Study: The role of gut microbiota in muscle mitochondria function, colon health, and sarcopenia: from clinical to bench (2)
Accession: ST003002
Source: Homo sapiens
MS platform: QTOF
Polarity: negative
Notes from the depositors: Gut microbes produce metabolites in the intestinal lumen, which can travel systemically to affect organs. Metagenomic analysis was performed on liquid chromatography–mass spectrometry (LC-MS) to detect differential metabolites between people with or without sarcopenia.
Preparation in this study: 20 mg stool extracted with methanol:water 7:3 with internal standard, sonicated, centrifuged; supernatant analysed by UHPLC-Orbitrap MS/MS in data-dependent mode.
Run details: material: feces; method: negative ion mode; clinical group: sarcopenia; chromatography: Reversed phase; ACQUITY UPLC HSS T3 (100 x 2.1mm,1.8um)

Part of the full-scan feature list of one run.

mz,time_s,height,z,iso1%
343.037,41,2.8e4,1,29
249.978,41,7.1e3,1,7
189.957,41,4.1e3,-,-
301.026,41,2.5e3,-,-
145.098,42,6.9e3,1,6
283.028,42,2.7e3,1,19
980.013,42,2.1e3,-,-
61.989,42,1.6e3,-,-
141.017,42,6.5e3,-,-
243.075,42,2.5e3,-,-
478.982,42,1.8e3,1,22
156.991,43,2.9e4,-,-
59.015,43,9.9e3,-,-
494.956,43,8.6e3,1,21
352.944,43,2.6e3,-,-
159.966,43,2.2e3,-,-
450.921,43,1.8e3,-,-
158.989,43,1.5e3,-,-
96.960,43,3.0e4,-,-
396.979,43,1.0e4,1,19
330.869,43,1.7e3,-,-
385.086,44,1.6e3,1,24
132.031,44,8.0e3,-,-
88.041,44,4.8e3,-,-
287.110,44,2.6e3,-,-
132.947,44,2.1e3,-,-
104.036,44,2.0e3,-,-
146.046,45,2.5e4,1,4
102.056,45,5.7e3,-,-
108.903,45,2.6e3,-,-
243.018,45,2.1e3,-,-
343.995,45,2.1e3,-,-
110.900,45,1.9e3,-,-
343.037,45,4.4e4,1,28
94.981,45,1.2e4,-,-
176.981,45,8.4e3,1,15
215.033,45,3.9e3,-,-
301.026,45,3.6e3,-,-
192.958,45,3.0e3,-,-
79.958,45,2.6e3,-,-
227.023,45,1.7e3,-,-
244.015,45,1.6e3,-,-
359.014,46,9.6e3,1,19
230.051,46,4.8e3,1,17
228.036,46,3.9e3,1,17
152.987,46,3.0e3,-,-
131.082,46,2.9e3,-,-
456.991,46,1.8e3,-,-
441.013,46,1.6e3,-,-
201.026,46,1.7e5,1,12
217.003,46,3.1e4,1,4
538.990,46,4.6e3,1,39
184.002,46,3.5e3,-,-
554.969,46,1.7e3,-,-
326.013,46,1.6e3,-,-
173.013,46,1.6e3,-,-
636.967,46,1.6e3,1,48
299.003,47,1.8e4,1,15
396.979,47,1.4e4,1,18
494.956,47,1.3e4,1,18
314.980,47,2.4e3,-,-
412.956,47,2.1e3,-,-
281.978,47,1.5e3,-,-
156.991,47,4.2e4,1,3
59.015,47,1.7e4,-,-
141.017,47,5.0e3,-,-
450.921,47,4.3e3,-,-
352.945,47,4.1e3,-,-
510.933,47,2.6e3,-,-
592.932,47,2.1e3,-,-
548.897,47,1.9e3,-,-
254.968,47,1.7e3,-,-
300.049,48,2.7e3,1,13
263.097,48,8.9e3,-,-
147.068,48,2.6e3,-,-
233.086,48,1.6e3,-,-
114.056,49,7.6e3,-,-
100.041,49,1.9e3,-,-
202.072,49,7.4e4,1,6
120.063,49,5.7e3,1,7
159.078,49,3.3e3,-,-
119.035,49,2.9e3,-,-
101.025,49,2.8e3,-,-
173.094,49,2.5e3,-,-
174.088,49,2.2e3,-,-
118.051,49,2.1e3,1,15
113.025,49,2.1e3,-,-
158.082,49,1.8e3,-,-
71.015,49,1.8e3,-,-
179.056,49,1.5e3,-,-
116.072,50,2.9e4,1,3
146.046,50,2.2e4,-,-
112.986,50,1.6e4,-,-
174.041,50,5.9e3,-,-
132.030,50,3.4e3,-,-
172.062,50,3.2e3,-,-
122.025,50,2.9e3,-,-
187.108,50,2.0e3,-,-
423.161,50,1.8e3,-,-
130.051,50,1.8e3,-,-
128.036,50,9.9e3,1,4
323.098,50,3.0e3,1,14
356.145,50,3.0e3,-,-
105.019,50,2.2e3,-,-
256.059,50,1.7e3,-,-
128.072,51,3.9e3,-,-
184.072,51,3.4e3,-,-
359.075,51,3.0e3,1,20
161.045,51,2.3e3,-,-
140.083,51,2.0e3,-,-
133.015,51,1.7e3,-,-
94.981,51,5.2e3,-,-
89.025,51,4.4e3,-,-
147.030,51,3.5e3,-,-
152.986,51,3.4e3,-,-
176.986,51,2.8e3,-,-
243.062,51,2.8e3,-,-
80.966,51,2.6e3,-,-
292.103,51,2.4e3,-,-
79.958,51,1.9e3,-,-
386.094,51,1.8e3,-,-
188.056,52,1.5e4,1,6
61.989,52,1.6e3,-,-
144.066,52,1.6e3,-,-
111.020,52,4.4e3,-,-
135.031,52,3.9e3,-,-
151.026,53,4.0e3,-,-
343.037,53,2.4e4,1,29
176.982,53,1.8e3,-,-
201.025,54,2.8e4,1,15
217.003,54,2.2e4,1,5
346.012,54,1.4e4,1,30
359.014,54,5.7e3,1,24
204.000,54,4.5e3,1,21
361.988,54,2.4e3,1,18
249.978,54,2.4e3,-,-
173.013,54,2.1e3,-,-
374.992,54,2.0e3,-,-
501.025,54,1.6e3,-,-
219.978,54,2.6e3,-,-
348.986,54,1.5e3,-,-
146.966,56,2.3e3,-,-
122.025,56,1.7e3,-,-
130.088,59,2.6e3,-,-
189.957,61,2.5e3,-,-
263.097,61,1.7e3,-,-
93.046,65,2.1e3,-,-
143.865,65,1.8e3,-,-
137.036,65,1.9e3,-,-
221.847,65,1.6e3,-,-
195.811,66,1.0e4,-,-
160.842,66,8.5e3,-,-
162.840,66,7.0e3,-,-
199.805,66,5.5e3,-,-
141.868,66,3.2e3,-,-
164.837,66,2.2e3,-,-
197.808,66,1.2e4,-,-
122.025,67,7.3e3,-,-
111.021,67,7.1e3,-,-
78.035,67,6.0e3,-,-
183.016,67,2.4e3,-,-
356.145,67,2.4e3,-,-
98.957,67,2.2e3,-,-
148.043,67,2.0e3,-,-
368.083,67,1.8e3,-,-
386.093,67,1.8e3,-,-
167.021,67,1.5e3,-,-
96.960,68,7.5e4,-,-
135.031,68,3.5e4,1,4
188.056,68,2.6e4,1,6
180.067,68,9.1e3,1,9
61.989,68,3.7e3,-,-
92.026,68,2.5e3,-,-
144.066,68,2.2e3,-,-
128.036,68,2.1e3,-,-
151.026,68,7.8e4,1,3
306.058,68,4.7e3,1,11
108.020,68,3.0e3,-,-
292.103,68,1.6e3,-,-
243.062,69,6.5e3,-,-
279.038,69,4.3e3,1,11
168.047,71,3.3e3,-,-
130.088,72,5.1e4,1,5
125.874,74,1.9e3,-,-
121.045,74,3.9e4,1,4
77.055,75,6.9e3,1,6
245.909,75,4.0e3,-,-
281.885,75,3.4e3,-,-
283.883,75,3.3e3,-,-
102.028,75,3.2e3,-,-
247.906,75,2.9e3,-,-
117.020,75,7.6e3,1,6
241.884,75,1.8e3,-,-
267.073,78,1.5e4,1,11
227.067,78,4.3e3,-,-
135.031,78,1.7e3,-,-
282.084,79,2.8e3,1,14
103.040,86,1.7e3,-,-
125.036,86,1.6e3,-,-
251.078,87,1.2e4,1,10
202.072,87,2.8e3,1,13
266.089,90,3.7e3,1,11
217.884,92,1.9e3,-,-
215.887,93,3.0e3,-,-
159.066,93,3.0e3,-,-
253.860,93,1.6e3,-,-
251.863,94,1.5e3,-,-
283.068,95,2.2e3,-,-
189.957,100,1.6e3,-,-
251.095,101,2.7e3,1,13
131.035,103,3.1e4,1,5
255.899,103,3.8e3,-,-
293.873,103,3.3e3,1,10
257.897,103,2.3e3,-,-
87.046,104,1.7e4,1,3
291.876,104,4.1e3,-,-
113.025,104,1.8e3,-,-
164.072,109,4.7e4,1,6
147.046,109,2.3e3,-,-
277.060,112,4.8e3,1,12
365.947,112,3.6e3,1,11
401.924,112,2.2e3,-,-
403.921,112,2.0e3,-,-
301.104,112,1.6e3,-,-
241.083,113,9.4e3,1,11
249.978,113,1.9e3,-,-
117.056,113,3.9e3,-,-
253.131,116,2.0e3,-,-
131.035,122,5.8e3,-,-
87.046,122,3.3e3,-,-
158.082,122,2.0e3,-,-
218.103,123,1.4e4,1,10
399.033,126,2.3e4,1,9
372.014,126,6.5e3,1,9
434.004,126,3.0e3,1,12
336.037,126,7.0e3,1,11
148.018,126,1.6e3,-,-
251.096,128,6.9e3,1,11
143.865,128,2.7e3,-,-
141.868,129,4.4e3,-,-
253.119,133,7.0e3,1,12
160.041,136,1.7e4,1,8
206.046,136,6.8e3,1,9
178.051,136,2.6e3,-,-
162.839,138,5.1e3,-,-
184.062,139,2.8e3,-,-
208.114,141,4.6e3,1,14
129.056,142,3.9e3,-,-
203.083,143,7.9e3,1,12
251.096,144,1.4e4,1,9
145.051,144,2.5e3,-,-
131.071,144,4.4e3,1,7
181.992,144,1.8e3,-,-
198.033,146,3.8e3,-,-
189.077,146,1.7e3,-,-
450.144,148,2.4e3,1,21
145.051,151,1.8e3,-,-
144.045,152,1.9e3,-,-
143.071,153,8.8e3,1,7
129.056,154,4.9e3,1,7
325.007,161,5.0e3,1,13
157.087,162,1.6e4,1,8
195.811,167,6.7e3,-,-
137.061,167,1.8e4,1,7
181.050,167,1.7e4,1,7
226.035,167,2.8e3,-,-
341.892,167,2.6e3,-,-
343.889,167,2.5e3,-,-
197.808,170,7.6e3,-,-
138.056,171,3.1e3,-,-
201.113,171,2.2e3,-,-
199.805,173,3.6e3,-,-
160.842,176,6.0e3,-,-
119.018,178,1.8e3,-,-
164.836,178,1.6e3,-,-
255.822,179,2.4e3,-,-
219.849,180,4.5e3,-,-
221.848,180,2.8e3,-,-
257.819,180,2.6e3,-,-
233.086,181,5.6e4,1,8
343.923,181,1.9e3,-,-
345.920,181,1.9e3,-,-
183.083,182,6.0e4,1,7
251.095,182,5.0e3,1,13
139.092,182,4.1e3,1,11
654.282,182,3.1e3,1,30
268.059,182,2.7e3,-,-
1004.388,183,2.0e3,1,52
470.194,183,3.8e4,1,20
61.989,183,5.4e3,-,-
398.173,183,5.0e3,1,21
941.393,183,4.3e3,1,47
568.161,183,3.6e3,1,28
977.370,183,2.0e3,1,47
533.190,184,3.0e4,1,19
506.170,184,1.6e4,1,20
159.066,184,8.9e3,1,6
501.270,184,5.8e3,1,21
564.265,184,2.3e3,1,27
146.966,185,2.2e3,-,-
229.098,185,1.5e3,-,-
87.046,185,5.5e4,1,3
274.165,186,1.9e3,-,-
151.040,187,3.4e3,-,-
107.051,187,2.1e3,-,-
501.270,190,3.2e3,1,25
283.082,191,1.7e3,-,-
254.103,194,1.6e3,-,-
285.171,195,5.3e4,1,9
321.147,195,7.4e3,1,14
348.166,195,3.7e3,1,19
446.011,195,3.1e3,1,15
410.035,195,1.9e3,1,22
141.868,197,3.7e3,-,-
143.865,197,2.5e3,-,-
217.108,198,2.5e3,-,-
107.051,201,1.2e4,1,8
162.839,201,5.6e3,-,-
139.040,201,1.6e3,-,-
160.842,202,6.4e3,-,-
311.881,202,2.3e3,-,-
313.878,202,2.0e3,-,-
152.036,202,1.7e3,-,-
121.029,202,1.6e3,-,-
377.135,202,2.8e3,1,16
172.098,204,2.2e3,-,-
299.149,204,1.6e3,-,-
131.071,206,1.6e3,-,-
331.118,207,2.6e3,1,22
243.124,211,1.9e4,1,12
190.051,211,7.5e3,1,12
146.061,212,3.5e3,-,-
229.144,214,2.8e3,-,-
209.046,214,1.9e3,-,-
119.053,214,1.7e3,-,-
164.836,214,1.7e3,-,-
159.066,215,9.9e3,1,7
115.077,215,2.5e3,-,-
489.212,216,3.3e4,1,16
552.207,216,2.0e3,1,20
505.207,217,1.8e3,1,27
121.029,218,3.0e3,-,-
145.087,219,3.1e3,-,-
461.168,219,3.6e3,1,26
323.160,219,2.5e3,1,20
434.149,219,2.2e3,1,29
217.003,220,2.7e3,-,-
321.145,220,1.8e3,-,-
491.228,221,4.9e3,1,27
227.129,222,6.7e3,1,12
241.108,222,1.0e4,1,12
184.098,223,4.9e3,1,11
173.082,226,9.2e3,1,8
503.191,227,3.4e3,1,34
165.056,227,1.9e3,-,-
219.846,229,6.3e3,-,-
221.844,229,4.0e3,-,-
283.155,231,2.1e3,-,-
485.274,231,3.1e3,1,28
301.165,232,2.1e4,1,13
331.121,232,6.0e3,1,16
209.082,232,5.4e3,1,13
165.056,236,1.4e4,1,9
121.066,236,2.3e3,-,-
579.170,238,7.9e3,1,23
615.147,238,4.3e3,1,29
642.166,238,3.4e3,1,26
427.178,239,2.1e3,1,26
98.067,240,8.0e4,1,4
156.072,240,5.8e4,1,7
112.082,240,6.0e3,1,9
323.161,240,5.5e3,1,17
318.909,240,2.0e3,-,-
316.913,240,1.7e3,-,-
359.137,240,1.7e3,-,-
155.065,240,1.9e3,-,-
97.060,241,2.7e3,-,-
329.102,242,9.9e3,1,17
392.098,242,8.6e3,1,19
365.079,242,3.2e3,1,21
128.051,244,2.5e3,-,-
485.274,244,1.8e3,1,37
204.067,245,2.6e4,1,8
220.061,245,1.2e4,1,10
144.045,245,6.5e3,1,11
158.061,245,4.6e3,1,13
174.056,245,1.8e3,-,-
146.061,245,1.8e3,-,-
249.051,245,1.7e3,-,-
101.061,247,9.4e4,1,3
335.160,247,2.6e3,1,19
285.170,247,1.6e3,-,-
609.182,249,1.6e5,1,21
672.178,249,1.1e5,1,20
645.159,249,6.1e4,1,19
707.148,249,1.1e4,1,25
301.071,249,9.3e3,1,16
770.022,249,2.7e3,1,28
654.165,249,2.4e3,1,25
734.045,249,2.1e3,1,35
